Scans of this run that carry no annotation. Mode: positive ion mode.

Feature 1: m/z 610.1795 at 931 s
124.999:4 149.044:45 167.054:10 184.072:97 221.083:53 225.042:7 239.093:25 266.997:15 268.978:5 281.050:35 285.008:100 299.060:42 326.965:3 344.975:16 355.068:92 400.982:27 415.034:8 418.992:16

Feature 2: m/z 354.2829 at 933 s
103.097:100 175.063:76 267.059:5 309.173:9 336.314:11 337.268:41

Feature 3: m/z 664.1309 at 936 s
184.174:58 478.364:13 479.440:32 518.318:20 523.444:31 551.240:17 565.550:19 601.511:10 604.512:18 605.952:20 607.511:85 608.519:70 618.538:31 619.482:39 620.593:11 621.606:52 628.142:25 629.614:16 632.440:24 645.681:44 646.584:100 647.549:74

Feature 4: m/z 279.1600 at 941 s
149.012:26 167.016:9 204.206:5 205.004:100 221.173:4 223.188:7 233.075:4 236.868:3 243.139:3 261.187:43 261.964:5

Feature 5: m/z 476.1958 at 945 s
100.112:13 120.965:41 123.080:5 133.086:4 145.996:4 149.044:29 164.007:50 167.054:7 196.984:3 221.083:32 225.041:29 239.094:22 281.049:12 295.102:15 299.060:15 313.272:100 335.255:3 352.177:3 369.119:7 433.230:56

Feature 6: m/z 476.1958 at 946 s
221.033:7 295.256:6 369.155:27 431.332:3 433.313:16 443.185:6 458.407:18 459.221:100

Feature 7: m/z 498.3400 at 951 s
104.106:56 105.110:18 184.072:100 185.076:40 186.076:32 480.333:12 498.343:21

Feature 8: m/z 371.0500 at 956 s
129.059:12 146.992:10 194.972:12 241.102:11 259.113:32 268.332:6 269.099:3 281.187:3 283.138:12 295.063:10 311.096:6 325.359:3 329.027:62 330.235:3 352.283:4 353.170:16 355.069:100 356.065:4

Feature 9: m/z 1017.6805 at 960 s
104.106:18 184.072:100 478.326:4 496.337:23 522.352:5

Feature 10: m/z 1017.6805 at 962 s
478.413:14 496.345:96 504.343:11 510.359:7 522.355:100 536.439:4 625.472:40 679.524:6

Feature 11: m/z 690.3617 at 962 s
104.106:16 109.878:5 114.154:7 184.072:100 248.258:7 436.152:5 501.160:6 507.324:23 563.505:6 631.316:8 643.344:7

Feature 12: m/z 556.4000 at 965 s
183.995:6 258.128:3 286.058:4 415.291:52 475.435:4 493.538:15 497.316:27 498.366:100 500.306:4 504.660:4 511.311:9 521.483:5 538.297:35 539.403:71

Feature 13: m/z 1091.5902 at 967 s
478.488:9 496.476:29 497.325:5 594.509:8 595.520:17 596.461:12 610.459:3 939.036:4 1055.675:100 1059.806:3 1073.548:7 1091.595:5

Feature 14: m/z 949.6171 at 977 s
496.480:18 519.445:22 521.192:26 578.289:15 601.604:22 618.631:15 658.484:27 677.555:17 706.511:16 721.608:20 750.023:19 781.741:16 795.438:20 820.717:20 844.262:24 890.718:62 891.968:16 917.613:19 931.628:100 932.548:32 940.017:16 949.605:57

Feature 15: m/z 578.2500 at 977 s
95.085:3 102.091:3 104.106:80 184.072:6 240.098:4 249.991:4 262.939:22 266.062:3 268.002:47 281.981:3 283.997:14 294.017:10 322.012:100 437.286:6 459.248:4 489.227:11 490.237:4 507.238:12 518.313:6 560.245:4

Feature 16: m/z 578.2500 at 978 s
268.036:4 321.992:55 324.054:3 437.369:13 488.239:12 518.366:10 520.406:4 560.289:100 561.362:5

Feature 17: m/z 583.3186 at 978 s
104.106:14 116.914:6 128.968:5 139.078:6 140.039:5 184.072:100 185.076:38 186.076:32 204.235:5 230.938:5 274.904:5 314.275:15 431.257:6 432.509:5 446.009:5 482.184:6 567.169:5

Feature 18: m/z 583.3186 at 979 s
184.162:7 185.125:5 314.316:6 341.407:35 481.224:5 482.272:10 497.498:11 520.542:6 525.555:3 538.455:9 565.370:100 566.016:6

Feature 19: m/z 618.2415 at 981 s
184.017:15 225.996:40 289.035:3 306.070:17 344.045:5 346.091:5 477.428:6 478.513:47 516.434:6 541.292:3 555.518:7 558.235:18 559.421:8 560.474:3 573.458:14 574.480:100 600.275:50 601.366:10

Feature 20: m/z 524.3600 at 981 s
104.106:11 184.072:100 185.076:10 186.076:5 478.326:3 496.230:4 496.336:4

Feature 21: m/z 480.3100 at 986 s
124.999:29 163.014:41 164.018:17 165.019:8 181.025:15 182.029:5 184.072:13 240.240:3 419.255:7 420.257:60 421.259:100

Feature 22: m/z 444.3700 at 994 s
145.043:43 221.102:4 222.258:5 227.228:5 241.188:4 247.204:11 255.186:9 265.218:33 269.240:7 283.291:16 297.283:9 311.312:7 363.402:6 367.299:74 368.261:3 381.332:20 384.330:6 385.358:100 386.291:6 399.300:25 426.349:17 427.295:11

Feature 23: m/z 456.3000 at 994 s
100.112:7 184.073:5 313.272:29 314.276:21 315.278:100 395.245:4

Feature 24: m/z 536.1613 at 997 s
104.106:4 147.065:3 149.044:59 167.054:13 184.072:4 221.083:12 223.062:11 225.042:5 239.093:6 281.050:76 299.060:100 326.964:7 341.016:10 344.974:26 359.027:17 415.034:37

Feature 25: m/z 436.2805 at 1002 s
228.921:4 282.310:4 380.177:4 391.237:100 393.200:44 418.288:16

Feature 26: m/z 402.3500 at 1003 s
144.101:2 145.104:1 239.235:1 240.239:3 241.241:1 283.261:4 341.267:2 342.270:15 343.273:12 402.346:100

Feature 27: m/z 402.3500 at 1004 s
85.063:9 239.258:5 240.192:12 241.236:5 283.242:31 339.161:6 341.256:14 342.272:100 343.262:69 344.060:3 357.133:6 384.261:5 402.353:36

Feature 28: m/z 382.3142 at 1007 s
103.042:100 154.042:3 171.166:9 172.119:5 175.135:60 208.828:3 220.243:3 319.326:9 321.018:4 322.236:4 323.398:5 324.266:4 337.143:39 338.243:4 346.345:6 354.237:3 364.353:71 365.303:15 374.247:3

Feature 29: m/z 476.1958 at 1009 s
120.965:4 313.272:12 415.220:14 433.230:100

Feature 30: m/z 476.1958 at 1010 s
221.054:6 295.151:4 369.097:22 415.228:100 433.243:87 443.185:5 458.387:30 459.170:83

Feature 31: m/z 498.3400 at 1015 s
104.106:44 105.110:15 167.979:11 184.072:100 185.076:40 186.076:29 437.201:39 480.333:11 498.343:20

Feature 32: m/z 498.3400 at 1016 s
104.088:6 184.021:19 184.988:9 186.025:5 437.216:12 478.463:4 479.418:19 480.374:100

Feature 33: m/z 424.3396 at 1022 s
230.262:3 245.222:7 263.209:13 361.227:4 365.243:100 366.181:7 379.280:11 406.205:15 407.252:6

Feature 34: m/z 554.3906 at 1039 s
184.119:7 327.265:10 371.226:6 373.198:6 413.303:29 424.363:6 447.149:5 473.520:14 491.430:55 492.462:6 493.439:6 494.326:8 495.365:40 496.415:100 509.463:75 511.424:10 518.603:5 519.529:6 520.447:7 536.414:83 537.368:52 541.997:8

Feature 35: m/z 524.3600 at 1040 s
104.106:47 105.110:16 167.978:8 184.072:100 185.076:37 186.076:27 463.217:21 506.348:11 524.358:21

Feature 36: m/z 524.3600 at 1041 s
184.042:31 185.033:10 463.283:5 505.420:100 506.374:61 507.079:4

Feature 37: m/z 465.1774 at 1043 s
213.026:25 259.021:100 409.143:31 420.317:8 446.405:3 447.360:12 448.241:13

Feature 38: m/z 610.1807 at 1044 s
149.044:15 167.054:3 184.072:46 185.076:4 221.083:27 239.094:12 266.999:4 281.050:12 285.008:31 299.060:17 344.975:5 355.068:100 400.983:12 415.035:10 418.993:6

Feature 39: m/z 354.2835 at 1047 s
103.027:100 175.046:67 266.980:4 309.159:6 336.334:19 337.207:34

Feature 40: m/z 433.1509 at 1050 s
215.083:9 222.990:6 244.965:9 271.159:13 279.063:28 320.998:36 322.893:6 335.148:100 335.836:4 377.056:87 415.283:5

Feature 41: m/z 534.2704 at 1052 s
433.144:100 433.744:4 478.204:47 489.078:20

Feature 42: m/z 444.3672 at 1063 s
144.991:31 221.099:10 222.003:11 223.117:11 227.278:13 247.187:15 265.282:27 269.232:10 281.118:13 283.248:25 311.189:13 339.332:10 363.209:28 367.251:56 370.195:9 381.207:64 385.267:92 386.284:20 399.220:100 426.320:40 427.347:42 428.965:26

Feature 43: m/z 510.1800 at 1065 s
149.030:4 167.012:4 184.012:28 223.089:5 225.095:4 297.046:5 299.045:10 371.145:3 372.206:5 373.125:23 447.120:54 455.177:3 465.043:100 492.398:50 493.371:4

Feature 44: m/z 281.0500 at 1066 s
123.131:4 155.103:4 199.214:5 221.238:5 223.136:6 225.199:5 235.245:8 245.205:23 246.281:14 263.195:100 264.317:23

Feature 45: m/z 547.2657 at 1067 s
293.202:9 315.028:6 340.307:8 362.175:23 385.188:7 441.373:9 442.285:9 445.476:12 448.674:6 459.494:7 484.371:21 485.482:6 487.324:15 488.364:8 489.444:12 491.207:42 501.412:7 502.399:14 503.362:16 528.500:28 529.392:100 530.391:53

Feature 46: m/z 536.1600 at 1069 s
147.065:4 149.044:63 167.054:12 173.080:3 184.072:4 221.083:13 223.062:10 225.042:5 239.094:6 281.050:78 299.060:100 326.964:7 341.016:10 344.974:28 359.026:15 415.034:36

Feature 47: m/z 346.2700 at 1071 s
121.044:12 135.147:18 159.130:13 161.207:22 163.104:15 169.130:13 175.072:19 193.090:13 201.185:19 203.171:15 215.128:27 229.289:12 245.175:14 259.128:14 265.238:17 269.216:13 283.244:45 287.205:15 293.230:14 301.252:65 328.241:47 329.270:100

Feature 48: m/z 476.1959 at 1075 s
221.009:6 295.073:4 369.102:26 415.202:15 431.220:3 433.290:12 443.097:6 457.713:4 459.070:100

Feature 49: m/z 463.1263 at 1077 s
196.983:5 375.302:4 400.371:5 403.165:7 417.296:4 418.387:4 419.329:6 420.345:4 444.513:14 445.469:32 446.213:100

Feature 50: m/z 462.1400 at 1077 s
99.043:17 100.111:100 149.044:24 155.009:34 265.251:22 290.282:46 308.292:77 341.016:51 341.305:35 359.026:61 418.689:16 429.086:29 434.961:15 444.291:24

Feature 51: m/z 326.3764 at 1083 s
139.106:3 163.037:14 174.886:10 183.150:5 184.098:3 240.205:5 249.232:4 250.090:3 251.006:100 263.275:8 266.219:13 267.144:10 271.170:3 280.263:8 281.214:25 284.290:12 285.098:8 292.236:3 298.351:5 308.184:52 309.292:33 317.177:3

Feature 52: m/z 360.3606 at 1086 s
119.060:49 240.227:100 242.297:3 297.199:9 315.083:16 342.293:12 343.189:5 360.366:59

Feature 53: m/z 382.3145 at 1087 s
103.044:100 175.043:44 194.223:3 266.221:3 318.390:6 319.277:3 322.351:4 337.253:36 364.330:44 365.380:9

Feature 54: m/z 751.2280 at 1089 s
184.213:66 387.390:26 391.347:23 488.301:22 490.510:23 526.406:21 545.427:30 564.343:24 607.664:70 610.624:29 653.712:27 687.708:49 688.696:30 690.731:33 691.624:31 700.568:24 701.643:30 705.456:65 706.624:40 719.599:21 732.730:46 733.708:100

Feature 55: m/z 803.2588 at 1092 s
184.127:19 480.834:10 536.701:12 559.782:9 617.664:61 618.683:100 659.633:10 675.630:8 679.863:8 682.390:8 690.661:8 707.512:10 716.185:10 740.431:12 743.539:27 753.609:15 758.487:9 759.495:13 767.605:14 770.571:9 784.569:58 785.513:72

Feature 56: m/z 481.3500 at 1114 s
104.107:47 105.110:8 124.999:6 181.025:12 182.029:2 184.072:18 185.076:3 240.098:16 241.102:5 481.345:100

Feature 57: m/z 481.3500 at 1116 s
104.102:25 105.131:6 124.979:3 180.999:11 184.107:7 195.067:3 240.080:21 241.128:12 273.070:7 274.060:6 275.126:12 339.282:5 340.293:31 418.443:12 421.335:16 422.138:4 423.178:4 425.185:11 435.422:4 436.364:11 463.321:100 464.358:6

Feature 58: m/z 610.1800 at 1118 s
100.112:4 149.044:44 167.055:9 184.072:31 221.083:54 225.042:6 239.093:25 266.997:16 268.977:5 281.050:31 285.008:100 299.060:39 326.963:3 344.974:15 355.068:98 400.982:25 415.033:6 418.993:15

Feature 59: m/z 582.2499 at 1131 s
184.072:8 244.996:6 321.027:15 377.089:64 433.151:100

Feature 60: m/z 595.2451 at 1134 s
184.022:100 185.052:10 365.327:9 421.271:10 433.297:13 454.386:45 457.552:9 488.031:15 494.387:15 497.496:10 519.212:23 531.461:16 532.479:26 535.281:25 537.349:15 550.475:21 551.473:8 561.057:10 576.554:22 577.497:98 578.441:30 586.247:24

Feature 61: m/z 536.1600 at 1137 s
99.044:8 129.054:5 147.065:4 149.044:46 167.055:10 173.080:98 184.072:15 221.083:11 223.062:9 239.093:4 266.283:6 281.050:77 299.060:100 326.964:3 341.016:10 344.974:13 359.027:13 364.259:29 415.035:56 503.104:10

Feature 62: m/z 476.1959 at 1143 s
221.062:8 295.125:4 369.083:26 413.155:4 415.214:7 431.315:4 433.231:7 443.166:7 458.185:15 459.147:100

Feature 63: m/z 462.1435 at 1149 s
100.112:14 120.966:4 123.080:4 145.997:5 176.991:18 177.994:4 195.002:5 339.284:6 341.306:5 359.024:8 400.229:3 401.240:9 417.236:9 418.238:69 419.249:100 457.707:3

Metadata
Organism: Mus musculus
MS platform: LTQ Orbitrap Velos
This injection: material: lung; method: lipidomics LC-MS/MS positive mode, LTQ Orbitrap Velos; time: 7 days
Dataset: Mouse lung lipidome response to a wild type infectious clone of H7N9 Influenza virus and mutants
